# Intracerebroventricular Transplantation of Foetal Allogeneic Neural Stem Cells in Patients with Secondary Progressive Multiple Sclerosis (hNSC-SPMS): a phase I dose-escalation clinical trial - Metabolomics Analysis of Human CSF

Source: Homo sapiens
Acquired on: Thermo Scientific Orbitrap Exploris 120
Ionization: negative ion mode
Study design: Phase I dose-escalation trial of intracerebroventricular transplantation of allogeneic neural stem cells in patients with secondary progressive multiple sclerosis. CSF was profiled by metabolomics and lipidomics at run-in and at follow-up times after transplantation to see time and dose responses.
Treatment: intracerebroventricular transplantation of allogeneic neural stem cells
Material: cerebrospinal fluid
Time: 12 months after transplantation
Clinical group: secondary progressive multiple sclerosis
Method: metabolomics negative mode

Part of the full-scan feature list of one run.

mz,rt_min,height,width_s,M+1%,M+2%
743.1392,3.06,1.1e7,3,69,49
779.1158,3.06,6.0e6,2,67,75
671.1000,3.06,5.4e6,3,52,42
685.1153,3.06,2.1e6,3,54,37
597.0811,3.07,2.0e6,3,50,34
723.1077,3.07,1.4e6,3,60,73
857.0931,3.10,1.6e6,2,70,87
731.0666,3.10,1.5e6,2,65,48
389.3092,3.11,2.4e7,11,22,3
223.0283,3.12,5.5e6,4,6,9
403.3065,3.12,3.7e6,2,24,3
373.0452,3.12,2.1e6,2,-,-
379.2620,3.12,1.8e6,1,20,33
533.4064,3.12,1.7e6,5,32,-
461.0797,3.13,6.5e6,2,30,18
587.1065,3.13,3.5e6,2,42,58
365.2647,3.14,4.4e6,10,-,-
351.2208,3.14,2.5e6,2,19,3
255.2329,3.15,5.7e7,2,17,1
585.5284,3.15,6.1e6,2,39,8
509.3619,3.15,2.3e6,12,25,33
367.2618,3.15,1.5e6,10,20,-
707.0764,3.16,5.3e6,2,53,63
671.0998,3.16,2.4e6,2,59,42
571.1116,3.18,3.0e6,5,41,61
281.2486,3.19,3.1e6,2,21,-
671.1542,3.22,1.4e6,2,53,36
134.8947,3.23,2.4e6,11,-,-
417.3221,3.24,4.3e7,2,26,4
393.2777,3.24,3.0e7,2,23,33
403.3065,3.24,6.2e6,2,23,4
521.0828,3.25,2.8e7,2,43,27
611.1330,3.25,5.8e6,2,47,32
457.2264,3.25,1.9e6,2,23,-
647.1096,3.25,1.5e7,2,49,63
671.0998,3.25,9.0e6,2,54,40
674.1285,3.25,4.7e6,2,56,32
449.0434,3.25,3.3e6,2,31,21
581.1041,3.25,2.4e6,2,48,28
707.0764,3.26,1.4e7,2,57,71
734.0954,3.26,1.9e6,2,60,47
746.1682,3.29,6.4e6,4,59,39
653.1436,3.29,1.9e6,4,48,35
593.1223,3.29,5.2e7,4,53,32
719.1491,3.29,2.9e7,4,57,72
683.1724,3.29,1.2e7,4,60,39
596.1194,3.30,6.6e6,4,33,10
313.0784,3.31,2.1e8,2,-,-
645.1302,3.31,1.0e8,2,54,68
165.0409,3.31,8.4e7,2,4,7
239.0596,3.31,4.9e7,2,6,9
91.0221,3.31,4.2e7,2,2,3
314.0777,3.31,3.8e7,2,9,10
315.0755,3.31,2.9e7,2,4,5
297.0472,3.31,2.5e7,2,5,12
223.0283,3.31,1.6e7,2,7,10
672.1494,3.31,1.1e7,2,47,35
166.0405,3.31,9.2e6,2,7,-
655.1592,3.31,8.0e6,2,59,34
240.0592,3.31,7.4e6,2,5,6
149.0096,3.31,6.5e6,2,-,-
298.0467,3.31,4.1e6,2,10,9
929.1328,3.31,2.7e6,2,70,104
893.1561,3.31,2.5e6,2,82,76
224.0279,3.31,2.4e6,2,5,-
686.1697,3.31,2.2e6,4,35,13
655.1240,3.31,2.1e6,2,52,37
92.0216,3.31,2.0e6,2,7,-
225.0620,3.31,1.9e6,2,-,-
74.9908,3.31,1.6e6,2,-,-
134.8947,3.32,2.7e6,4,-,-
118.9269,3.32,1.8e6,27,-,-
595.1558,3.32,3.2e6,2,39,27
445.0847,3.33,6.8e7,2,35,21
571.1115,3.33,5.2e7,2,46,61
535.1349,3.33,1.0e7,2,42,25
598.1307,3.33,6.7e6,2,46,30
575.1049,3.33,5.5e6,2,28,8
373.0452,3.33,3.5e6,2,22,19
505.1060,3.33,2.9e6,2,34,21
631.0785,3.34,1.4e6,2,55,63
797.1263,3.34,2.6e6,2,61,88
671.1000,3.35,3.6e6,2,56,36
417.3219,3.37,1.1e8,2,25,4
393.2776,3.37,6.8e7,2,23,32
403.3065,3.37,1.3e7,2,25,4
457.2263,3.37,5.0e6,2,25,5
715.6095,3.37,2.3e6,1,52,16
833.1894,3.39,2.7e6,5,70,57
896.1847,3.39,2.0e6,4,70,56
869.1659,3.40,8.9e6,4,79,94
873.1619,3.40,3.0e6,4,-,-
872.1639,3.41,4.7e6,4,-,-
743.1934,3.41,4.3e6,4,61,41
719.1493,3.41,2.7e6,4,56,69
743.1391,3.44,2.7e7,6,68,51
779.1157,3.44,1.1e7,3,68,83
806.1348,3.44,3.1e6,3,62,47
893.1561,3.46,1.7e6,4,82,66
365.2647,3.50,2.6e6,12,21,37
797.1263,3.54,3.1e6,2,66,85
671.0998,3.54,3.0e6,2,56,40
941.2053,3.58,1.7e6,6,79,94
721.1284,3.63,8.2e6,2,60,69
595.1017,3.63,8.2e6,2,51,32
779.1159,3.64,4.7e6,3,61,73
743.1392,3.65,1.3e7,3,63,49
705.0972,3.66,2.0e6,2,59,72
669.1206,3.66,5.4e6,2,57,-
671.0998,3.67,3.4e7,2,54,41
797.1263,3.67,1.4e7,2,60,73
158.9391,3.68,8.2e6,14,-,-
595.1735,3.68,1.8e6,3,-,-
799.1610,3.68,2.4e6,3,-,-
822.1850,3.68,1.4e6,3,-,-
223.0283,3.69,1.1e8,4,5,9
149.0096,3.69,1.4e7,4,3,10
91.0220,3.69,1.0e7,4,3,4
297.0471,3.69,7.7e6,4,4,14
579.1612,3.69,1.6e6,4,46,40
150.0091,3.69,1.5e6,2,-,-
239.0596,3.69,2.7e8,4,5,10
165.0408,3.69,1.6e8,3,0,7
793.1677,3.69,5.6e7,3,67,81
313.0785,3.69,4.9e7,4,4,14
240.0593,3.69,3.8e7,4,8,7
166.0405,3.69,1.7e7,3,5,4
224.0280,3.69,1.6e7,4,7,8
461.1161,3.69,1.3e7,4,29,19
314.0775,3.69,8.7e6,4,-,-
803.1967,3.69,8.3e6,3,63,51
533.1556,3.69,7.8e6,4,37,26
166.0441,3.69,7.0e6,4,12,7
593.1768,3.69,5.6e6,4,45,-
134.8947,3.69,4.5e6,3,-,-
225.0620,3.69,4.3e6,3,9,9
569.1323,3.69,3.5e6,3,36,61
820.1871,3.69,3.4e6,3,62,-
387.0972,3.69,2.5e6,3,28,18
817.2126,3.69,2.0e6,3,66,38
509.3619,3.69,1.4e6,9,-,-
136.8917,3.70,1.4e6,3,-,-
114.9341,3.70,5.5e6,12,-,-
116.9285,3.71,1.0e8,12,-,-
117.9287,3.71,1.2e7,11,8,-
118.9269,3.71,3.0e6,9,-,-
721.1284,3.72,1.6e7,2,62,74
667.1413,3.72,1.4e6,2,51,55
505.0512,3.72,1.4e6,2,41,-
595.1015,3.72,5.3e7,2,53,32
685.1517,3.72,2.9e6,2,58,39
797.1264,3.73,6.3e6,2,73,81
803.0870,3.73,1.7e6,2,74,66
671.0997,3.73,2.1e7,2,56,36
743.1392,3.73,4.5e6,3,64,42
118.9269,3.73,2.6e6,3,-,-
365.2647,3.74,1.9e6,3,19,40
389.3092,3.76,3.3e7,3,23,3
88.0040,3.76,1.7e6,2,-,-
305.1974,3.76,1.5e6,4,14,6
533.4064,3.76,3.3e6,4,34,6
365.2185,3.76,2.0e6,3,14,8
155.0018,3.76,1.5e6,2,-,-
221.1215,3.76,1.4e6,4,12,-
375.2936,3.77,6.1e6,4,-,-
103.0401,3.77,1.4e6,2,-,-
844.6072,3.77,1.7e6,2,47,30
417.3222,3.77,1.7e6,6,27,-
389.2912,3.78,2.5e6,13,-,-
141.0169,3.79,7.7e6,3,5,1
127.0013,3.79,2.0e6,2,3,-
255.2330,3.80,2.1e6,15,19,-
89.0244,3.80,1.8e6,4,-,-
200.8929,3.81,1.6e6,1,-,-
276.8745,3.81,2.6e6,1,-,-
134.8947,3.82,4.3e6,6,-,-
136.8917,3.82,1.4e6,5,-,-
194.9058,3.87,4.7e6,13,-,-
283.2642,3.89,2.2e7,3,20,2
